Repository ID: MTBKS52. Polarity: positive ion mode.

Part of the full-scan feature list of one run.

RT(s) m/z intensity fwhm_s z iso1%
975 635.106 5.5e1 3 - -
975 524.490 5.4e1 3 - -
975 565.506 5.4e1 14 - -
975 540.518 4.9e1 3 - -
975 537.471 3.2e1 4 - -
975 141.979 2.4e1 3 - -
975 223.980 1.6e1 7 - -
976 617.536 3.5e1 7 - -
976 634.581 8.0e1 27 - -
976 578.518 7.7e1 15 - -
976 554.519 6.1e1 8 1 52
976 534.460 4.2e1 6 - -
976 548.473 3.9e1 7 - -
976 520.450 3.3e1 12 - -
976 625.584 3.1e1 5 - -
976 546.458 3.0e1 6 - -
976 656.560 3.0e1 11 - -
976 643.556 2.7e1 4 - -
976 655.542 2.6e1 8 - -
976 583.552 2.6e1 4 - -
976 140.995 2.5e1 4 - -
976 726.636 2.1e1 9 - -
976 186.144 1.6e1 5 - -
976 813.443 1.5e1 4 - -
977 604.534 7.9e1 60 - -
977 603.515 3.9e1 10 - -
977 226.950 2.6e1 17 - -
977 215.121 2.2e1 8 - -
977 487.338 1.9e1 4 - -
977 578.526 9.0e1 27 - -
977 604.524 6.5e1 5 - -
977 591.517 4.4e1 10 - -
977 537.485 3.1e1 6 - -
977 496.455 2.5e1 5 - -
978 620.564 7.6e1 3 - -
978 590.524 6.5e1 4 - -
978 616.528 5.5e1 8 - -
978 540.511 4.8e1 5 - -
978 637.591 4.4e1 10 - -
978 640.532 3.3e1 5 - -
978 149.028 1.5e1 4 - -
978 624.589 6.4e1 6 - -
978 607.549 5.3e1 6 - -
978 553.517 4.1e1 3 - -
978 494.439 2.5e1 3 - -
978 102.134 2.2e1 6 - -
978 527.502 1.9e1 5 - -
979 574.491 6.2e1 10 - -
979 607.557 4.9e1 9 - -
979 581.539 4.6e1 16 - -
979 623.586 4.1e1 9 - -
979 716.645 3.2e1 4 - -
979 551.490 3.1e1 11 - -
979 498.464 2.9e1 10 - -
979 587.501 2.5e1 5 - -
979 607.256 8.0e1 3 1 35
979 660.594 6.2e1 7 - -
979 577.509 4.8e1 8 - -
979 413.244 3.4e1 4 - -
979 645.562 3.2e1 7 - -
979 684.581 2.3e1 3 - -
979 561.481 2.2e1 3 - -
979 651.494 1.8e1 3 - -
980 144.985 7.3e1 49 - -
980 676.622 5.3e1 14 - -
980 609.564 4.3e1 5 - -
980 338.333 2.9e1 3 - -
980 525.487 2.9e1 4 - -
980 707.656 2.3e1 3 - -
980 590.515 7.7e1 6 - -
980 566.519 7.3e1 9 - -
980 511.479 1.8e1 3 - -
980 733.687 1.7e1 4 - -
981 582.553 7.2e1 31 - -
981 630.547 6.8e1 8 - -
981 562.489 6.2e1 10 - -
981 102.088 1.7e1 2 - -
982 596.562 7.0e1 20 - -
982 549.476 3.2e1 6 - -
982 471.302 2.5e1 8 - -
982 627.167 2.3e1 6 - -
982 728.647 2.2e1 7 - -
982 552.505 7.7e1 23 - -
982 662.595 6.5e1 4 - -
982 640.164 3.4e1 5 - -
983 613.138 7.4e1 5 - -
983 554.529 5.5e1 3 1 41
983 536.483 5.5e1 11 - -
983 273.161 3.6e1 5 - -
983 642.539 3.6e1 7 - -
983 643.548 3.0e1 6 - -
983 580.535 8.2e1 36 - -
983 574.490 4.7e1 4 - -
983 615.522 3.7e1 5 - -
983 714.633 3.6e1 6 - -
983 614.124 3.4e1 6 - -
983 485.314 2.0e1 5 - -
984 622.580 7.5e1 17 - -
984 607.551 5.4e1 3 - -
984 678.622 4.6e1 3 - -
